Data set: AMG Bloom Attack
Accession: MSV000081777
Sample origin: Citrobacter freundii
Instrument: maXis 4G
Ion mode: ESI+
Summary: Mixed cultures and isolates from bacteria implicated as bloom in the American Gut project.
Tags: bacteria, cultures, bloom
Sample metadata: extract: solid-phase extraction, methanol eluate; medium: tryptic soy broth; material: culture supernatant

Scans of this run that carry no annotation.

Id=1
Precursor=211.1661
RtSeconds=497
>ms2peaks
86.1048  0.17
98.0692  0.04
109.0994  0.03
114.1040  0.08
138.1407  0.04
154.0916  0.03
155.1679  0.03
183.1674  0.11
194.1336  0.03
211.1651  1.00

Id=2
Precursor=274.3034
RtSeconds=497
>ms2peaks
88.0841  0.10
107.9791  0.10
125.0596  0.10
143.1425  0.08
228.1709  0.09
234.1171  0.12
272.1579  0.10
274.3040  1.00

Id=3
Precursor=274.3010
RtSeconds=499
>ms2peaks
76.0495  0.13
88.0796  0.08
147.0577  0.10
147.1194  0.10
202.0918  0.11
232.1605  0.09
238.2747  0.10
262.1839  0.05
272.2878  0.08
274.3030  1.00

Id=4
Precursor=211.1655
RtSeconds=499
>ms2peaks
84.0892  0.04
86.1035  0.23
98.0683  0.14
110.0677  0.03
127.1024  0.03
153.0807  0.05
154.0882  0.06
155.0898  0.05
193.1469  0.04
211.1632  1.00

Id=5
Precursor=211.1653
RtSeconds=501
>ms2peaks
86.1039  0.19
98.0686  0.12
114.1030  0.02
127.0676  0.03
138.1447  0.05
154.0889  0.04
156.0934  0.02
168.0932  0.03
183.1677  0.07
211.1661  1.00

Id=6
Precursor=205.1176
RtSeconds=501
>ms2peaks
118.0760  0.10
132.0941  0.04
143.0876  0.05
144.0932  0.09
146.0739  0.28
159.1073  0.08
188.0892  1.00
189.0922  0.10
205.1180  0.06

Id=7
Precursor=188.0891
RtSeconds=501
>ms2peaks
115.0655  0.13
118.0759  0.52
142.0767  0.09
143.0877  0.22
144.0946  0.32
145.0976  0.04
146.0742  1.00
147.0779  0.08
170.0753  0.08
188.0906  0.95

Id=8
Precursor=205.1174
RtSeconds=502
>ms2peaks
118.0762  0.13
132.0930  0.05
144.0949  0.10
146.0739  0.27
159.1075  0.09
188.0892  1.00
189.0926  0.11
205.1178  0.06

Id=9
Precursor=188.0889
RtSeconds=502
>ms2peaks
116.0669  0.05
117.0681  0.07
118.0756  0.45
142.0813  0.06
143.0862  0.17
144.0932  0.25
146.0734  0.89
147.0786  0.06
170.0741  0.18
188.0905  1.00

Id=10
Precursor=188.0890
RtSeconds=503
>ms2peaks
115.0634  0.05
118.0768  0.49
141.0710  0.05
142.0814  0.08
143.0868  0.32
144.0935  0.26
146.0743  1.00
170.0757  0.13
188.0877  0.87

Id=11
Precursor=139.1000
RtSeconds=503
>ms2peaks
96.0631  0.02
96.0840  0.02
99.0538  0.02
108.0763  0.03
109.0852  0.14
110.0907  0.06
121.0884  0.32
122.0836  0.03
124.0784  0.03
139.0993  1.00

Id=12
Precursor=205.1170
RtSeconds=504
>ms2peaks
118.0752  0.12
132.0928  0.07
143.0856  0.05
144.0934  0.07
146.0739  0.24
147.0754  0.05
159.1072  0.07
188.0888  1.00
189.0914  0.12
205.1185  0.05

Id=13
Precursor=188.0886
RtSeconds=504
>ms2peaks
115.0649  0.09
117.0724  0.07
118.0761  0.40
119.0783  0.07
143.0854  0.27
144.0944  0.33
146.0739  1.00
147.0745  0.18
170.0759  0.08
188.0887  0.78

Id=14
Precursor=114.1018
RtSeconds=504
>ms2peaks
74.9431  0.06
90.0094  0.05
96.0874  0.15
114.1022  1.00

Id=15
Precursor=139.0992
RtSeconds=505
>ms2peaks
98.1078  0.03
108.0774  0.07
109.0842  0.14
111.0669  0.03
111.1045  0.03
121.0867  0.39
121.1257  0.03
122.0905  0.07
122.1581  0.02
139.0990  1.00

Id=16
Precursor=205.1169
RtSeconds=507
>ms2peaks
118.0761  0.17
132.0948  0.06
142.0775  0.04
143.0869  0.07
144.0947  0.14
146.0739  0.35
159.1062  0.10
170.0757  0.07
188.0877  1.00
189.0906  0.09

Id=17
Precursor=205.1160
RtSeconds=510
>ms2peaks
115.0647  0.06
118.0747  0.20
132.0924  0.06
143.0842  0.07
144.0921  0.15
146.0725  0.34
159.1077  0.15
188.0876  1.00
189.0916  0.13
205.1151  0.07

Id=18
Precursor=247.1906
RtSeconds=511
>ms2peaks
80.9560  0.26
107.0746  0.15
120.0935  0.10
121.0954  0.26
124.0964  1.00
148.1014  0.18
182.1228  0.10
190.1352  0.13
206.1461  0.12
212.0729  0.12

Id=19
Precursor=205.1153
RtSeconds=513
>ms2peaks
118.0744  0.19
130.0747  0.06
132.0914  0.07
143.0845  0.11
144.0951  0.12
146.0728  0.41
159.1038  0.06
188.0872  1.00
189.0889  0.10
205.1150  0.09

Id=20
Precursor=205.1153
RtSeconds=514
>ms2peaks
118.0743  0.12
130.0775  0.05
142.0752  0.07
143.0834  0.06
144.0914  0.08
146.0725  0.27
159.1048  0.07
170.0760  0.06
188.0869  1.00
189.0897  0.08

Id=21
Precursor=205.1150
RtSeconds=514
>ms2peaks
118.0745  0.27
132.0909  0.12
142.0767  0.08
144.0926  0.16
146.0723  0.50
147.0758  0.06
170.0741  0.08
188.0870  1.00
189.0917  0.07
205.1137  0.05

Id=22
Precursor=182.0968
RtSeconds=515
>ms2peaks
83.0640  0.06
97.0840  0.07
110.0665  0.06
110.1037  0.06
111.0994  0.09
136.1192  0.06
138.0787  0.08
140.0814  0.11
164.0850  0.30
182.0952  1.00

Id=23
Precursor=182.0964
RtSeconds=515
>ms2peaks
110.0782  0.07
116.0572  0.04
133.0883  0.06
138.0845  0.09
140.0809  0.12
153.1518  0.19
154.1500  0.06
164.0830  0.19
165.0907  0.07
182.0968  1.00

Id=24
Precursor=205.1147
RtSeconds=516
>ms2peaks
118.0740  0.40
132.0922  0.11
142.0763  0.08
143.0843  0.09
144.0902  0.14
146.0727  0.65
159.1046  0.15
170.0727  0.09
188.0862  1.00
189.0876  0.15

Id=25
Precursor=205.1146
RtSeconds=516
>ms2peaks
115.0613  0.06
118.0736  0.29
132.0918  0.09
142.0750  0.09
144.0919  0.17
146.0716  0.51
159.1038  0.06
170.0744  0.09
188.0865  1.00
189.0879  0.12

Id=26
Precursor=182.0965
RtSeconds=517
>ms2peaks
84.0907  0.06
85.0841  0.06
96.0510  0.05
140.0816  0.15
142.0751  0.05
152.1036  0.06
153.1529  0.13
155.1315  0.08
164.0869  0.15
182.0968  1.00

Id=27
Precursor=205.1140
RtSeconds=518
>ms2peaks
115.0628  0.07
117.0677  0.09
118.0734  0.36
142.0757  0.04
144.0923  0.16
146.0715  0.48
147.0752  0.09
159.1044  0.05
170.0754  0.06
188.0863  1.00

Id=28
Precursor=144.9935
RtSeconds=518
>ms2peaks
103.9539  0.06
112.0257  0.05
117.0778  0.11
117.9671  0.08
118.0720  0.20
121.9745  1.00
122.9767  0.05
123.9750  0.22
131.9705  0.10
144.9936  0.36

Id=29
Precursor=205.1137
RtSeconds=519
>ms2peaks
118.0738  0.40
130.0745  0.05
132.0885  0.09
142.0757  0.08
143.0844  0.19
144.0883  0.10
146.0710  0.33
159.1052  0.09
188.0854  1.00
189.0864  0.06

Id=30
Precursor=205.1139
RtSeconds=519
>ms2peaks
118.0737  0.12
130.0760  0.07
132.0901  0.09
143.0833  0.09
144.0914  0.09
146.0701  0.38
159.1047  0.09
188.0864  1.00
189.0894  0.16
205.1129  0.10

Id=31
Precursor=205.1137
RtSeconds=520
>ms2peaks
118.0716  0.17
119.0794  0.06
132.0906  0.13
143.0801  0.04
144.0899  0.18
146.0719  0.39
170.0719  0.05
188.0847  1.00
189.0894  0.17
205.1148  0.11

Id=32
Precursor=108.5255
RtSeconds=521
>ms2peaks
98.0144  0.52
108.5266  1.00

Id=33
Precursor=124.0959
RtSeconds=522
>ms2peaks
83.0620  0.04
84.0491  0.02
97.0789  0.02
98.8975  0.02
107.0695  0.02
122.1036  0.02
124.0965  1.00

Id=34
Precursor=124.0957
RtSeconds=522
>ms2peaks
82.0736  0.03
83.0673  0.07
96.0510  0.04
97.0819  0.02
106.0788  0.03
108.0623  0.05
124.0964  1.00

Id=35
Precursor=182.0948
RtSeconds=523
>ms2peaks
125.0789  0.06
127.1309  0.14
138.0707  0.04
140.0820  0.14
147.0784  0.05
153.1509  0.17
155.1319  0.05
164.0805  0.24
166.1219  0.05
182.0949  1.00

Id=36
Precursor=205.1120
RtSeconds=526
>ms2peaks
118.0731  0.19
132.0888  0.16
143.0850  0.12
144.0905  0.14
146.0702  0.45
147.0709  0.06
159.1032  0.09
170.0712  0.07
188.0847  1.00
189.0868  0.13

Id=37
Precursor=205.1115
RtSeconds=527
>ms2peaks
118.0693  0.15
130.0704  0.05
132.0897  0.17
142.0731  0.07
143.0819  0.11
144.0916  0.14
146.0694  0.53
159.0979  0.05
188.0831  1.00
189.0868  0.06

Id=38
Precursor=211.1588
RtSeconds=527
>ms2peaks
86.1022  0.12
98.0671  0.06
122.0959  0.02
126.1418  0.01
138.1351  0.02
154.0863  0.04
155.0910  0.01
183.1596  0.03
194.0819  0.01
211.1587  1.00

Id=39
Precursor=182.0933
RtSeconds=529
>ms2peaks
92.9530  0.09
97.0726  0.08
118.0689  0.08
135.0965  0.08
140.0773  0.17
153.1494  0.24
155.1283  0.30
164.0827  0.40
165.1710  0.08
182.0941  1.00

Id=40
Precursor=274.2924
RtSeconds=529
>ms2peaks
107.9769  0.12
130.0790  0.07
140.0306  0.10
144.0914  0.07
149.0444  0.08
150.1092  0.07
233.1475  0.07
255.2606  0.06
256.2913  0.07
274.2932  1.00

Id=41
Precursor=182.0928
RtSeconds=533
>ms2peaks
84.0842  0.05
85.0803  0.05
98.1008  0.05
126.0647  0.06
138.0599  0.06
138.0774  0.08
140.0751  0.07
153.1463  0.21
164.0757  0.11
182.0935  1.00

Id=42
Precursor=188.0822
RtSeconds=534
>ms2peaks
115.0632  0.03
118.0712  0.18
119.0754  0.03
142.0750  0.05
143.0796  0.10
144.0877  0.17
146.0680  0.62
147.0693  0.04
170.0721  0.05
188.0820  1.00

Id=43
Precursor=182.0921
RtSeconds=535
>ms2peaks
110.0606  0.06
111.0525  0.09
122.0974  0.05
123.0883  0.05
138.0762  0.08
140.0965  0.08
153.1413  0.11
163.1272  0.06
164.0792  0.18
182.0926  1.00

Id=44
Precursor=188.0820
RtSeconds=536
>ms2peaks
115.0612  0.05
117.0648  0.06
118.0708  0.25
142.0743  0.07
143.0811  0.15
144.0896  0.28
146.0683  0.73
147.0733  0.08
170.0698  0.09
188.0819  1.00

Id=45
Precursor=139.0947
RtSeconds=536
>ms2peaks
80.9503  0.02
94.0705  0.02
96.0718  0.02
97.0810  0.04
109.0814  0.20
110.0871  0.03
111.0980  0.02
120.0700  0.04
121.0827  0.32
139.0941  1.00

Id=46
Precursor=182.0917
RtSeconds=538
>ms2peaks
81.0492  0.06
121.0804  0.06
136.1045  0.12
138.0918  0.11
139.0941  0.06
149.0557  0.07
153.1473  0.10
163.1227  0.08
164.0789  0.22
182.0925  1.00

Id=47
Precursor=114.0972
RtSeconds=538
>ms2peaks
96.0860  0.15
111.9865  0.10
114.0982  1.00

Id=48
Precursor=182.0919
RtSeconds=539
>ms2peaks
111.0965  0.12
123.0870  0.14
123.1290  0.14
138.0927  0.13
149.0541  0.15
153.0734  0.13
153.1459  0.62
163.0748  0.12
164.0788  0.47
182.0897  1.00

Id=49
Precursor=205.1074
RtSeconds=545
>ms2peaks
115.0592  0.06
118.0694  0.13
132.0867  0.07
143.0787  0.11
144.0874  0.12
146.0674  0.34
159.0989  0.07
170.0679  0.04
188.0801  1.00
189.0830  0.11

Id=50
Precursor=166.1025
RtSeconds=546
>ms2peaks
84.0471  0.09
120.0848  0.69
124.0920  0.46
125.0959  0.19
135.0991  0.12
139.1296  0.30
146.9629  0.09
150.0755  0.12
150.1179  0.10
166.1059  1.00

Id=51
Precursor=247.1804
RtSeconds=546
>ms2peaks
98.0628  0.08
120.0852  0.08
124.0925  1.00
147.9954  0.12
148.1005  0.09
163.0979  0.08
205.0012  0.08
206.1550  0.08
228.2383  0.11
247.1812  0.09

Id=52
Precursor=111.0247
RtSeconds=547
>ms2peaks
83.0657  0.13
88.0081  0.73
92.0014  0.21
97.0128  0.74
98.0114  0.21
100.0201  0.14
106.0213  1.00
107.0171  0.29
109.0202  0.19

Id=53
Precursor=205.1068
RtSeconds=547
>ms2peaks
115.0590  0.07
118.0693  0.10
132.0859  0.11
142.0710  0.06
143.0786  0.11
144.0867  0.14
146.0654  0.37
170.0678  0.05
188.0793  1.00
189.0831  0.08

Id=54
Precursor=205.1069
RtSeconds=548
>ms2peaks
118.0697  0.11
132.0854  0.05
143.0779  0.05
144.0876  0.07
146.0665  0.26
159.0973  0.07
188.0792  1.00
189.0830  0.11
205.1068  0.05

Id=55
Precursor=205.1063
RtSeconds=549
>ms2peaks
115.0574  0.05
118.0697  0.14
132.0863  0.06
143.0785  0.06
144.0869  0.10
146.0658  0.35
159.0980  0.08
188.0789  1.00
189.0820  0.07
205.1072  0.05

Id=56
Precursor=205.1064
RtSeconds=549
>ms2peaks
118.0698  0.19
132.0870  0.05
142.0714  0.04
143.0789  0.08
144.0873  0.11
146.0658  0.37
159.0979  0.12
188.0786  1.00
189.0823  0.10
205.1058  0.06

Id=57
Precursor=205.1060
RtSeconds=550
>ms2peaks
117.0613  0.06
118.0703  0.16
132.0848  0.10
143.0778  0.12
144.0887  0.13
146.0652  0.31
159.0964  0.10
188.0786  1.00
189.0818  0.09
205.1065  0.09

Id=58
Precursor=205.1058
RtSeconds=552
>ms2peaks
118.0685  0.21
132.0849  0.08
144.0862  0.13
146.0661  0.36
147.0698  0.06
159.0980  0.09
170.0679  0.06
188.0783  1.00
189.0818  0.13
205.1079  0.06

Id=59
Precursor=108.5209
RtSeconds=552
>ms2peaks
82.0696  0.74
97.0092  1.00

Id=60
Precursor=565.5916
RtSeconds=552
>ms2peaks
281.3090  0.22
282.2916  1.00
283.2996  0.20
299.3179  0.23
309.3401  0.28
310.3239  0.90
311.3273  0.17
327.3217  0.06
327.3522  0.39
565.5923  0.61

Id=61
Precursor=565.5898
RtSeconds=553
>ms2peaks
281.3064  0.24
282.2916  0.94
283.2932  0.20
299.3169  0.41
300.3242  0.13
309.3387  0.34
310.3229  1.00
311.3308  0.14
327.3488  0.45
565.5923  0.79

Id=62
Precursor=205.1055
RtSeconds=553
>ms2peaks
118.0691  0.16
132.0853  0.08
142.0706  0.06
143.0769  0.06
144.0857  0.11
146.0653  0.42
159.0993  0.07
188.0784  1.00
189.0822  0.14
205.1059  0.06

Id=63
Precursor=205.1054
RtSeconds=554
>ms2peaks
118.0701  0.19
132.0856  0.07
143.0790  0.08
144.0859  0.14
146.0650  0.40
159.0986  0.08
170.0672  0.05
188.0776  1.00
189.0816  0.12
205.1065  0.05

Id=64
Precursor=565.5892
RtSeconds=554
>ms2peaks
281.3063  0.29
282.2904  1.00
283.2945  0.12
299.3166  0.50
300.3206  0.12
309.3383  0.30
310.3228  0.77
311.3265  0.18
327.3492  0.56
565.5893  0.91

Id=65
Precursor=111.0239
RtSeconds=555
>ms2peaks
88.0065  0.45
88.0697  0.15
97.0133  1.00
100.0166  0.16
101.0126  0.14
107.0152  0.32
109.0180  0.16

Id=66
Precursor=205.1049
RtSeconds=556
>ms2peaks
115.0569  0.07
118.0675  0.16
132.0838  0.07
142.0700  0.06
143.0783  0.09
144.0851  0.12
146.0647  0.40
170.0660  0.07
188.0771  1.00
189.0799  0.09

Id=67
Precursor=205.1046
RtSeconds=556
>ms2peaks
118.0688  0.11
144.0854  0.09
146.0640  0.30
159.0979  0.08
188.0771  1.00
189.0814  0.11
205.1068  0.05

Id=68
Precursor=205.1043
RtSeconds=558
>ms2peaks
118.0686  0.25
132.0841  0.09
142.0693  0.06
143.0774  0.07
144.0851  0.18
146.0642  0.40
147.0669  0.08
159.0962  0.11
188.0769  1.00
189.0823  0.09

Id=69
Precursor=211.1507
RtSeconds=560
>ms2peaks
86.0985  0.22
98.0645  0.06
99.0425  0.03
109.0685  0.04
118.0694  0.04
138.1388  0.04
154.0728  0.03
166.1312  0.04
168.0799  0.06
211.1498  1.00

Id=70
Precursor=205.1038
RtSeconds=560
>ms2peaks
115.0563  0.06
118.0687  0.18
130.0685  0.06
132.0850  0.05
143.0764  0.09
144.0841  0.12
146.0639  0.31
159.0979  0.10
188.0766  1.00
189.0789  0.09

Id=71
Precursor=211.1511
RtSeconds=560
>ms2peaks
98.0631  0.14
119.0635  0.06
146.0853  0.06
149.1076  0.05
154.0749  0.14
155.1577  0.06
183.1538  0.12
184.1555  0.13
194.0878  0.08
211.1530  1.00

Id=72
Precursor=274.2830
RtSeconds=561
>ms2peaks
88.0782  1.00
103.0566  0.50
149.0944  0.32
184.0772  0.86
195.0133  0.43
203.0295  0.64
228.0819  0.52
251.8756  0.45
256.2876  0.46

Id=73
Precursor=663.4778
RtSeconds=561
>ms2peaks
327.0886  0.50
383.1539  0.48
439.2171  0.72
440.2234  0.26
495.2854  0.77
496.2905  0.25
551.3442  0.23
607.4142  0.91
608.4168  0.33
663.4756  1.00

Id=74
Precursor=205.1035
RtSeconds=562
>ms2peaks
115.0581  0.06
118.0692  0.15
132.0854  0.06
144.0841  0.10
146.0638  0.35
159.0945  0.08
170.0665  0.09
188.0761  1.00
189.0785  0.11
205.1040  0.07

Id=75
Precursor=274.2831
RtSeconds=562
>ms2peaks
99.0458  0.06
107.9699  0.10
181.0974  0.10
230.1091  0.10
230.2482  0.06
256.2812  0.08
257.2790  0.07
274.2827  1.00

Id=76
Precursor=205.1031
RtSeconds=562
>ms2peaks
115.0568  0.07
118.0688  0.26
132.0815  0.14
142.0669  0.09
143.0783  0.18
144.0817  0.12
146.0631  0.57
159.0928  0.10
188.0773  1.00
189.0781  0.13

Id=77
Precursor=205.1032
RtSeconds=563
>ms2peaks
118.0675  0.26
130.0667  0.08
132.0830  0.09
143.0752  0.09
144.0836  0.12
146.0639  0.41
159.0933  0.11
170.0640  0.08
188.0753  1.00
189.0788  0.11

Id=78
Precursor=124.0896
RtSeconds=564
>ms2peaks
83.0582  0.04
84.0458  0.01
106.0734  0.06
107.0355  0.01
112.0436  0.01
124.0895  1.00

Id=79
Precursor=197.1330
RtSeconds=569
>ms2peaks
113.0686  0.05
121.0769  0.06
135.0945  0.08
136.1147  0.06
141.1362  0.13
154.0761  0.06
169.1415  0.13
197.1315  1.00

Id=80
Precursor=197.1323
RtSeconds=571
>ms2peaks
95.0720  0.09
98.0627  0.14
100.0760  0.15
122.1176  0.07
124.1148  0.08
137.1265  0.06
154.0803  0.06
169.1377  0.08
179.1033  0.06
197.1335  1.00

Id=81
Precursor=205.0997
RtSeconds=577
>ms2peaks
117.0574  0.05
118.0659  0.17
132.0788  0.08
143.0740  0.12
144.0830  0.12
146.0608  0.41
159.0940  0.09
170.0622  0.05
188.0726  1.00
189.0760  0.09

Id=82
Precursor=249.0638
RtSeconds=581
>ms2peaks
80.9478  0.10
83.0599  0.19
124.0865  0.26
125.0913  0.09
166.0632  0.13
175.0882  0.10
190.0831  0.10
204.1301  0.10
207.1525  0.10
249.0643  1.00

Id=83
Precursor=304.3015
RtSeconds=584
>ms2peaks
91.0542  0.26
130.0637  0.08
137.0684  0.05
144.0813  0.08
165.1311  0.07
193.1469  0.07
212.2400  0.14
233.1175  0.09
302.3076  0.28
304.3054  1.00

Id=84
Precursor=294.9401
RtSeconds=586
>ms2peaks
90.9765  1.00
105.0723  0.07
111.1253  0.09
153.1691  0.07
158.0287  0.08
158.9639  0.62
203.0813  0.08
226.9524  0.21
233.1328  0.09
293.2465  0.07

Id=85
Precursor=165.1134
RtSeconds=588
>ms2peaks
83.0629  0.24
84.0430  0.13
107.0592  0.16
123.0888  0.15
124.0879  0.53
130.0491  0.11
148.0891  0.35
149.0896  0.18
150.0701  0.12
165.1153  1.00

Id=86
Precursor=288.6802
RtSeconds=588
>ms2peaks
86.0943  0.40
110.0709  1.00
116.0700  0.99
124.0864  0.09
165.1130  0.09
178.1305  0.17
223.1550  0.58
224.1608  0.14
251.1518  0.67
252.1562  0.09

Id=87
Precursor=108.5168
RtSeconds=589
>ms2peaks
86.0050  0.12
87.0032  0.56
88.0028  0.54
95.0122  0.12
96.0110  0.15
97.0089  1.00
98.0082  0.24
100.0164  0.08
105.0114  0.12
106.0137  0.90

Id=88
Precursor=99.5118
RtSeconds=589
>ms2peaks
88.0031  0.34
89.0011  0.10
97.0092  1.00
98.0069  0.25

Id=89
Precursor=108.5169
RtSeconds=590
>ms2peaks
77.9965  0.10
86.0063  0.13
87.0036  1.00
88.0019  0.08
95.0125  0.18
96.0086  0.92
97.0087  0.31
98.0123  0.12
105.0143  0.16
106.0134  0.15

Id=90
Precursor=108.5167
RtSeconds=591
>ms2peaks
77.9970  0.06
86.0055  0.08
87.0032  1.00
95.0099  0.06
96.0085  0.75
98.0127  0.04
105.0142  0.10

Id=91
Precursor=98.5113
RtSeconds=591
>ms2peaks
77.9981  0.05
87.0031  1.00
88.0028  0.19
88.9994  0.05
96.0086  0.67
97.0092  0.36

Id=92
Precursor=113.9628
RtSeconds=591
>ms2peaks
90.9463  1.00
92.9459  0.05
99.0055  0.04
100.0073  0.07
100.9420  0.20
108.0110  0.08
108.9576  0.23
113.9625  0.98

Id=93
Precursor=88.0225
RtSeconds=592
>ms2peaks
75.0412  0.12
77.9979  0.85
81.9367  0.09
86.0044  1.00

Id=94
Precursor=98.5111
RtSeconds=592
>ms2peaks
77.9979  0.07
86.0064  0.05
87.0032  0.94
88.0043  0.09
96.0085  1.00
97.0089  0.13

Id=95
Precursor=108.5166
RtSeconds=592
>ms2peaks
77.9972  0.09
86.0048  0.16
87.0030  0.98
95.0099  0.09
96.0083  1.00
98.0124  0.04
105.0133  0.13

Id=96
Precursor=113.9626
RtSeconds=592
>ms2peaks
90.9462  1.00
100.0064  0.05
100.9427  0.26
108.0107  0.05
108.9566  0.22
113.9619  0.99

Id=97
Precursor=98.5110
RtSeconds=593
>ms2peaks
77.9974  0.07
87.0029  0.90
90.9457  0.07
96.0081  1.00
97.0082  0.08

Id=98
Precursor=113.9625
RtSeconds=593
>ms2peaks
90.9463  1.00
100.9423  0.15
108.9579  0.18
113.9626  0.78

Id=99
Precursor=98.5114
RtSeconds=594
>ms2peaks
77.9976  0.11
87.0035  1.00
90.9464  0.05
96.0084  0.95
97.0091  0.08

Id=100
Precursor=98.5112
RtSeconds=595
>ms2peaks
77.9969  0.05
86.0057  0.05
87.0033  0.87
90.9456  0.04
96.0087  1.00
97.0087  0.06
